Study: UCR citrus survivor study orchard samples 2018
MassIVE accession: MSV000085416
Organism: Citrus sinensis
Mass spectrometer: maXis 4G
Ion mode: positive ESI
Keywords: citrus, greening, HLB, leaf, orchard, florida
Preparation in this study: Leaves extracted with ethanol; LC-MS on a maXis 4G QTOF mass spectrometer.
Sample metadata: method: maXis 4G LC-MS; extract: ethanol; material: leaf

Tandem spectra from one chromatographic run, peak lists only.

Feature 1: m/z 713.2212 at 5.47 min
1. (382.0673) 19
2. (425.0857) 262
3. (426.0895) 69
4. (427.0935) 18
5. (440.1092) 136
6. (441.1107) 56
7. (455.1325) 1000
8. (456.1358) 290
9. (457.1412) 33
10. (488.1454) 15

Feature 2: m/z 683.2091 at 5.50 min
1. (175.0762) 38
2. (355.1519) 38
3. (411.1110) 39
4. (425.0812) 218
5. (427.0854) 33
6. (440.1080) 105
7. (455.1316) 1000
8. (455.1870) 42
9. (456.1273) 174
10. (457.1361) 53

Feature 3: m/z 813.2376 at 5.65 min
1. (365.0638) 214
2. (366.0670) 34
3. (380.0876) 97
4. (381.0897) 15
5. (395.1118) 1000
6. (396.1148) 244
7. (397.1199) 39
8. (407.0524) 15
9. (441.1171) 92
10. (442.1158) 13

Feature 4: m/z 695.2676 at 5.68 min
1. (323.1470) 1000
2. (324.1508) 171
3. (325.1519) 15
4. (365.0635) 153
5. (366.0695) 36
6. (380.0876) 85
7. (381.0853) 15
8. (395.1103) 562
9. (396.1129) 167
10. (397.1166) 34

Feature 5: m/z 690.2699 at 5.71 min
1. (229.0798) 97
2. (323.1463) 375
3. (365.0664) 276
4. (380.0771) 73
5. (395.1120) 1000
6. (396.1112) 100
7. (437.1943) 191
8. (443.3542) 75
9. (643.2386) 79
10. (690.2773) 178

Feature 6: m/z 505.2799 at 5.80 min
1. (147.0454) 172
2. (163.0381) 1000
3. (165.0882) 340
4. (181.0483) 215
5. (251.0664) 274
6. (251.2010) 224
7. (259.0922) 311
8. (281.0765) 528
9. (325.2397) 406
10. (505.2840) 326

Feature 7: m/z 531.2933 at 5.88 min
1. (357.0618) 11
2. (367.1133) 12
3. (367.2458) 184
4. (368.2479) 34
5. (395.0064) 10
6. (479.0912) 14
7. (507.0730) 11
8. (529.2823) 13
9. (529.3441) 13
10. (531.2950) 1000

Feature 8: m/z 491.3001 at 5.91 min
1. (147.0448) 1000
2. (165.0536) 364
3. (189.0534) 227
4. (243.0990) 225
5. (251.0694) 306
6. (257.1489) 492
7. (265.0818) 887
8. (327.2565) 480
9. (473.2877) 341
10. (491.3053) 540

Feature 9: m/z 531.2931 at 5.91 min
1. (114.1049) 91
2. (203.1529) 51
3. (259.1035) 144
4. (340.1161) 53
5. (367.2462) 282
6. (405.1200) 66
7. (497.0952) 110
8. (507.0818) 52
9. (507.1072) 86
10. (531.2955) 1000

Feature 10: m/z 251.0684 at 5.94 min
1. (87.0431) 114
2. (89.0603) 116
3. (131.0811) 159
4. (149.1323) 100
5. (169.0935) 100
6. (185.0148) 95
7. (195.0615) 131
8. (200.1597) 114
9. (235.0313) 128
10. (251.0696) 1000

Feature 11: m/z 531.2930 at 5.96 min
1. (187.0387) 16
2. (229.0849) 24
3. (367.2473) 255
4. (368.2475) 66
5. (369.2557) 13
6. (390.1333) 14
7. (417.0977) 26
8. (426.1043) 21
9. (463.0922) 14
10. (531.2934) 1000

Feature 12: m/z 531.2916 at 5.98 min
1. (210.0163) 25
2. (241.0507) 28
3. (359.0752) 34
4. (367.2440) 297
5. (368.2474) 74
6. (373.1035) 33
7. (389.1247) 77
8. (417.0995) 53
9. (421.0569) 25
10. (531.2932) 1000
